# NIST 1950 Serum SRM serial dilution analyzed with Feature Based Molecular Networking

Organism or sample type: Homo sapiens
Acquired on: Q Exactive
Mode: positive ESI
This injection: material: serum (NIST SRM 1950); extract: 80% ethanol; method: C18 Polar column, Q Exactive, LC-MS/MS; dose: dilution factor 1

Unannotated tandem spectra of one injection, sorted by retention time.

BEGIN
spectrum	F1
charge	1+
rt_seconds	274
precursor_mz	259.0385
213.007  100%
194.996  28%
187.028  15%
231.018  15%
169.017  15%
56.965  5%
214.011  3%
236.023  2%
END

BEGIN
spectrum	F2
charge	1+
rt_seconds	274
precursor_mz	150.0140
122.019  100%
150.014  96%
99.003  34%
128.019  34%
105.003  12%
87.004  11%
100.025  11%
132.004  7%
67.935  5%
121.028  4%
130.966  4%
146.030  4%
81.045  4%
123.015  4%
113.964  3%
105.034  3%
107.951  3%
89.060  3%
140.951  3%
144.983  3%
108.025  3%
126.973  3%
END

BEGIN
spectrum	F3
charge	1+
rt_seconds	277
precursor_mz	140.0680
140.068  100%
56.965  58%
74.097  58%
116.965  10%
116.972  5%
114.089  5%
116.002  4%
97.991  3%
END

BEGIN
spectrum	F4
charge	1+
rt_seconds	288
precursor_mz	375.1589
176.082  100%
375.159  28%
148.051  27%
177.086  19%
148.087  7%
149.054  4%
178.088  2%
END

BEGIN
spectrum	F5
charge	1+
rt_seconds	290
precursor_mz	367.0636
321.031  100%
339.042  79%
201.007  57%
264.969  42%
219.017  12%
90.977  10%
182.997  9%
362.057  6%
271.031  6%
128.897  6%
200.000  6%
178.150  6%
87.976  4%
89.908  4%
END

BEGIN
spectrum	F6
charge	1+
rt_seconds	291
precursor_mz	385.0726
253.079  100%
254.082  27%
221.106  26%
279.094  14%
232.928  8%
250.938  7%
158.118  6%
321.032  5%
97.064  4%
210.038  4%
71.916  3%
END

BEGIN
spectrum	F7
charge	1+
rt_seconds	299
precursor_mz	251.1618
251.162  100%
229.075  54%
247.086  34%
80.948  8%
140.032  5%
65.953  4%
END

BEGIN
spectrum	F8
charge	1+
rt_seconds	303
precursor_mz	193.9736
135.044  100%
58.066  31%
107.049  5%
END

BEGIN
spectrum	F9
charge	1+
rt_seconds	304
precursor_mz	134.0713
134.071  100%
90.001  37%
99.006  17%
71.029  10%
84.960  8%
56.965  6%
92.950  4%
END

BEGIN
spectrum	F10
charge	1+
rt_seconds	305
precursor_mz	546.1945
459.136  100%
441.125  74%
172.943  32%
190.953  30%
361.169  18%
213.969  14%
477.147  12%
379.178  12%
195.959  7%
423.116  7%
87.044  6%
460.138  5%
281.226  5%
299.236  4%
226.954  4%
442.129  4%
369.103  4%
343.157  4%
464.139  4%
495.154  3%
500.160  3%
420.020  3%
END

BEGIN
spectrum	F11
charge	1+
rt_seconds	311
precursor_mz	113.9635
71.029  100%
80.034  37%
72.937  26%
90.948  16%
96.081  9%
91.001  8%
108.958  7%
100.024  7%
95.060  5%
91.057  4%
90.001  4%
113.964  4%
72.081  4%
60.045  3%
62.024  3%
68.050  3%
60.958  3%
END

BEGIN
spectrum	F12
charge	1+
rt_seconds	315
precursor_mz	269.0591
246.043  100%
264.055  27%
228.034  4%
56.965  4%
170.117  3%
204.033  3%
262.128  3%
263.266  3%
140.837  3%
79.055  3%
222.024  3%
57.070  2%
END

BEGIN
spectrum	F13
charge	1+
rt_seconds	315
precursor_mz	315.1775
315.177  100%
246.044  24%
232.928  13%
149.060  7%
250.937  5%
264.056  4%
84.959  3%
85.028  3%
236.275  3%
58.012  2%
END

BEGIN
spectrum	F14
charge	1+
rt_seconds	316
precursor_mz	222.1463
222.146  100%
199.996  35%
176.980  31%
163.075  26%
119.049  9%
153.981  7%
113.940  6%
132.996  6%
145.063  6%
69.950  5%
64.053  5%
END

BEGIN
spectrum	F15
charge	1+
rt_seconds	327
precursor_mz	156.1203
105.073  100%
133.104  26%
115.964  20%
56.965  12%
77.042  11%
133.975  11%
93.037  9%
74.938  8%
113.964  8%
72.937  6%
131.974  5%
126.955  5%
144.966  5%
53.940  4%
92.948  4%
58.066  4%
128.089  4%
90.948  4%
121.068  4%
133.950  3%
74.931  3%
END

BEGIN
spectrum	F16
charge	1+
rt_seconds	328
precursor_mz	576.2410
471.172  100%
489.183  57%
190.954  31%
172.943  20%
453.162  19%
213.970  16%
435.152  10%
472.176  8%
195.958  8%
554.596  6%
490.186  6%
557.499  5%
161.007  5%
193.983  5%
185.775  5%
527.821  5%
52.078  4%
END

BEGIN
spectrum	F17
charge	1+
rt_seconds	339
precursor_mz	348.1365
203.043  100%
204.047  28%
166.078  12%
165.070  4%
202.050  4%
167.081  3%
201.047  2%
END

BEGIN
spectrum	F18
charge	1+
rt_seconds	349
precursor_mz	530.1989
443.141  100%
190.953  31%
425.130  27%
172.943  26%
213.969  20%
195.959  18%
407.119  13%
444.145  10%
345.173  8%
363.184  7%
327.162  7%
154.932  6%
466.157  4%
56.965  3%
484.167  3%
426.134  3%
461.156  2%
448.145  2%
END

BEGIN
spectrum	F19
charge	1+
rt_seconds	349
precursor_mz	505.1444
343.135  100%
113.964  83%
211.931  43%
131.974  42%
423.091  35%
441.103  31%
361.145  20%
154.990  13%
459.114  6%
234.947  6%
253.196  5%
464.116  5%
344.136  5%
487.509  4%
323.107  4%
181.144  4%
121.101  4%
229.941  4%
157.102  3%
146.058  3%
119.868  3%
72.937  3%
END

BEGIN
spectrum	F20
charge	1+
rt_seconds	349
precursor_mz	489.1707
443.141  100%
425.130  31%
190.953  24%
172.942  18%
363.184  14%
407.120  12%
345.173  12%
195.959  9%
444.146  5%
213.970  5%
327.164  4%
290.130  3%
91.927  2%
56.965  2%
END

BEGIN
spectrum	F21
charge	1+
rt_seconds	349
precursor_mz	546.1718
343.135  100%
211.931  75%
113.964  70%
441.101  46%
131.974  46%
234.947  28%
361.145  25%
423.093  25%
154.990  17%
464.119  16%
229.941  13%
459.114  12%
344.138  6%
91.929  4%
253.195  4%
325.123  3%
154.160  3%
250.164  3%
488.700  3%
116.928  3%
144.914  3%
80.054  2%
END

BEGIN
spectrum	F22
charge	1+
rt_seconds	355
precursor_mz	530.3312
257.226  100%
443.140  62%
425.131  22%
190.953  19%
172.942  18%
283.242  17%
141.018  15%
195.958  14%
95.085  8%
301.250  8%
444.146  8%
213.970  8%
345.175  6%
175.147  6%
258.229  5%
81.070  4%
359.674  4%
336.669  4%
108.891  4%
100.951  4%
109.101  4%
END

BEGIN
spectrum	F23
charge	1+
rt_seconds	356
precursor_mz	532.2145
190.953  100%
172.942  99%
445.157  96%
213.969  77%
195.958  76%
427.145  32%
486.184  22%
446.161  8%
154.932  7%
347.188  7%
365.200  6%
409.137  5%
104.107  5%
473.899  4%
208.964  4%
124.948  4%
196.070  4%
56.965  4%
81.868  3%
88.026  3%
END

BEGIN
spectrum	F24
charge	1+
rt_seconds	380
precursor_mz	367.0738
185.096  100%
247.005  16%
273.021  11%
288.031  10%
201.091  8%
184.089  8%
265.014  8%
259.041  5%
344.058  5%
260.984  5%
186.099  4%
291.031  3%
328.033  3%
END

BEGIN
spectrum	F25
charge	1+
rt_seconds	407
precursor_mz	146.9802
123.964  100%
64.928  19%
124.015  17%
105.954  7%
146.981  6%
120.056  6%
122.019  4%
142.025  3%
END

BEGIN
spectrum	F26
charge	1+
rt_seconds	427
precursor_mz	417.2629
417.263  100%
132.077  24%
58.066  12%
167.070  12%
259.720  8%
344.928  7%
143.822  6%
50.974  5%
END

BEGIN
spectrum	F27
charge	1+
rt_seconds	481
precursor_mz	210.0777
210.078  100%
84.960  36%
80.948  15%
117.960  14%
143.997  8%
102.970  7%
120.981  7%
135.970  5%
151.040  5%
169.050  5%
192.101  4%
186.796  4%
186.926  4%
150.103  4%
113.108  3%
66.983  3%
END

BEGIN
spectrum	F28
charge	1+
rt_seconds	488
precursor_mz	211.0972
211.098  100%
183.067  12%
88.952  11%
180.877  6%
END

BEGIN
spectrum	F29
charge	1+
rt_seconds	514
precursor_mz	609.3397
609.339  100%
184.073  16%
104.107  11%
581.938  3%
547.512  3%
91.929  3%
200.157  3%
END

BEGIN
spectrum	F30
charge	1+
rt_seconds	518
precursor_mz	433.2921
433.292  100%
184.073  15%
86.096  6%
90.977  5%
424.801  4%
80.948  4%
333.899  4%
306.081  4%
266.729  3%
END

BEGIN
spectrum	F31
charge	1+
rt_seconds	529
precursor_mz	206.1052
115.964  100%
133.975  43%
184.002  13%
165.114  11%
113.964  8%
165.991  7%
116.972  3%
116.053  3%
166.097  3%
148.087  3%
131.974  3%
156.991  3%
164.093  2%
164.081  2%
193.877  2%
END

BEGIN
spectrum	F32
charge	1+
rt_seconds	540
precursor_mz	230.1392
230.141  100%
165.963  55%
121.972  34%
148.087  30%
184.889  22%
118.949  11%
120.965  8%
189.113  8%
188.977  7%
147.952  6%
136.960  6%
143.981  6%
183.972  6%
210.871  5%
144.988  5%
58.049  3%
END

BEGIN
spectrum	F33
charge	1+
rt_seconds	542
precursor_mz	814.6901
184.073  100%
185.077  11%
86.096  10%
125.000  5%
60.081  2%
END

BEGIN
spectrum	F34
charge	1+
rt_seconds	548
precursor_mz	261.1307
261.132  100%
90.977  24%
58.066  8%
184.149  8%
80.948  8%
167.184  8%
149.022  7%
226.817  7%
80.876  6%
56.934  5%
END

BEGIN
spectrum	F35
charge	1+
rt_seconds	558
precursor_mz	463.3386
183.099  100%
463.338  18%
303.228  12%
184.073  6%
171.137  5%
299.061  5%
225.044  4%
300.109  4%
183.889  3%
111.152  3%
211.131  3%
91.058  2%
67.089  2%
END

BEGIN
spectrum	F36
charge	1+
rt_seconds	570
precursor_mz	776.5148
184.073  100%
146.982  35%
86.096  33%
185.077  18%
593.452  18%
125.000  6%
186.078  5%
717.447  4%
285.242  4%
87.100  2%
57.070  2%
776.518  2%
END

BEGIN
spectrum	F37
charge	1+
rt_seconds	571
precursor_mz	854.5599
184.073  100%
86.096  43%
146.982  35%
671.498  13%
627.974  3%
60.081  3%
125.000  3%
672.493  3%
83.086  3%
437.066  3%
166.841  2%
END

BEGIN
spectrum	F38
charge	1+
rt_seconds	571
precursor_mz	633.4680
633.471  100%
607.594  8%
585.811  6%
376.124  6%
461.891  6%
509.486  5%
271.240  5%
140.901  5%
51.993  4%
63.995  4%
END

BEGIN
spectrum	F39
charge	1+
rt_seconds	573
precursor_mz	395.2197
331.178  100%
189.005  88%
349.188  86%
174.990  72%
173.010  56%
116.972  49%
184.073  38%
177.006  31%
313.167  29%
203.021  29%
145.015  28%
158.995  25%
185.010  17%
191.021  16%
143.001  15%
131.000  14%
116.985  14%
187.026  13%
367.198  13%
264.269  12%
181.052  11%
209.083  11%
END

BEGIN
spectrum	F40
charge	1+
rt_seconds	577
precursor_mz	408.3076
81.019  100%
250.177  65%
94.026  39%
184.073  35%
266.172  19%
178.120  17%
221.175  17%
164.105  14%
206.151  12%
136.073  12%
150.089  11%
264.268  10%
57.070  9%
192.136  9%
108.043  6%
236.161  5%
122.058  5%
248.163  5%
86.096  5%
251.180  3%
152.067  2%
55.055  2%
END

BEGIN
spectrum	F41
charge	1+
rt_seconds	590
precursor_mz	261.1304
261.131  100%
58.065  4%
197.191  4%
250.956  4%
80.948  3%
57.070  3%
END

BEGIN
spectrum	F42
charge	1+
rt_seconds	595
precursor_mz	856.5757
184.073  100%
856.577  36%
86.096  23%
346.142  4%
124.999  4%
146.982  4%
689.977  4%
350.019  4%
462.114  4%
447.867  4%
147.979  3%
71.938  3%
63.919  3%
END

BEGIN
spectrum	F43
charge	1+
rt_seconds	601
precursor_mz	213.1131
213.114  100%
88.076  11%
149.940  6%
172.087  3%
174.878  2%
END

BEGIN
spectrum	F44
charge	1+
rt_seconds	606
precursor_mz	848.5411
184.073  100%
86.096  22%
146.981  17%
597.482  3%
780.547  3%
721.472  2%
602.828  2%
END

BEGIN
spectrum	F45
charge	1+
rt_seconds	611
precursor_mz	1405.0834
146.982  100%
184.073  72%
86.096  46%
810.593  18%
627.534  6%
497.777  5%
794.536  5%
586.551  5%
469.044  4%
341.047  4%
95.085  4%
115.878  4%
176.991  4%
118.857  4%
END

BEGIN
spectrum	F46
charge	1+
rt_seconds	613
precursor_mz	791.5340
184.073  100%
185.077  24%
86.096  18%
186.077  12%
146.982  5%
540.472  4%
125.000  3%
87.100  3%
END

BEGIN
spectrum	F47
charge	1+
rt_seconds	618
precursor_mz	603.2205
291.109  100%
309.121  22%
559.231  11%
317.090  11%
177.127  6%
292.114  5%
335.100  4%
273.837  3%
310.124  3%
93.971  3%
END

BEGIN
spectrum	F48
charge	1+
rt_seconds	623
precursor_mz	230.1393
165.962  100%
121.973  73%
230.140  62%
120.965  31%
136.960  30%
118.949  27%
119.957  15%
143.981  14%
188.977  13%
183.973  8%
148.087  8%
144.989  7%
147.952  7%
189.114  7%
91.926  6%
122.976  5%
137.967  4%
78.931  4%
139.842  4%
100.124  4%
118.000  3%
53.064  3%
END

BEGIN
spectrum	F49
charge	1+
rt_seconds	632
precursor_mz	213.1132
213.114  100%
89.060  9%
195.121  4%
127.954  4%
63.055  3%
END

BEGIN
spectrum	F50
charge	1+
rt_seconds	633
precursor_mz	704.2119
91.057  100%
285.009  27%
299.061  25%
355.069  24%
356.071  23%
225.043  19%
223.064  18%
360.028  18%
300.060  17%
359.028  17%
167.055  17%
361.027  16%
357.068  16%
184.073  15%
73.047  14%
224.064  13%
287.007  12%
301.059  11%
286.009  11%
430.092  9%
431.086  6%
371.103  5%
END

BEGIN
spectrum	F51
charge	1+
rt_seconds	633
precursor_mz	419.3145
149.023  100%
71.086  74%
57.070  42%
85.101  38%
END

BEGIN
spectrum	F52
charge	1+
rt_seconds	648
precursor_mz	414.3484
151.075  100%
414.348  85%
191.106  37%
150.067  28%
177.917  5%
END

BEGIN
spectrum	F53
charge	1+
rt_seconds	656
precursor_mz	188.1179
188.118  100%
121.973  14%
123.964  12%
118.949  10%
119.975  9%
136.960  8%
126.828  8%
120.975  7%
142.069  6%
119.958  6%
81.077  6%
50.987  5%
END

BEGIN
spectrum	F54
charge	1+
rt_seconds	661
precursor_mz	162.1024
162.102  100%
93.963  4%
END

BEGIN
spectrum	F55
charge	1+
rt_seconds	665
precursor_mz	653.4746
653.475  100%
317.207  15%
98.903  4%
206.846  4%
79.074  3%
END

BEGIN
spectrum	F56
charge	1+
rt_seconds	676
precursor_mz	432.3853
165.091  100%
166.094  65%
164.083  45%
432.387  35%
167.096  9%
206.125  9%
205.122  9%
136.088  3%
177.091  3%
178.096  2%
137.095  2%
END

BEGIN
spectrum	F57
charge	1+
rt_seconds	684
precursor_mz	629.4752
629.476  100%
317.209  22%
517.707  6%
433.794  5%
224.153  5%
118.043  5%
431.305  5%
204.841  4%
189.857  4%
530.791  4%
114.011  4%
END

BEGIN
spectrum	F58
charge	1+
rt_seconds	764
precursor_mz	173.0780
173.078  100%
173.105  10%
172.112  5%
END

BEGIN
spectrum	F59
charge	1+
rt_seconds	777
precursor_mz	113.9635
71.029  100%
80.034  30%
91.001  6%
100.024  5%
72.937  3%
62.024  3%
90.001  3%
100.006  2%
90.948  2%
END

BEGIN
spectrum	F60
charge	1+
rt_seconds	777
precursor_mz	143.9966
79.018  100%
88.023  58%
56.965  13%
70.013  13%
121.966  9%
84.960  5%
END

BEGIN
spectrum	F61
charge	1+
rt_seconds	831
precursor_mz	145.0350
84.960  100%
122.019  58%
102.970  31%
120.981  22%
121.966  10%
97.008  5%
56.965  4%
138.991  3%
99.044  3%
62.929  2%
END

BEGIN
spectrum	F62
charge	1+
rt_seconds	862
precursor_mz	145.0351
84.960  100%
122.019  69%
121.966  34%
102.970  31%
120.981  23%
97.008  7%
62.929  6%
56.965  5%
138.991  3%
103.956  3%
85.963  3%
END
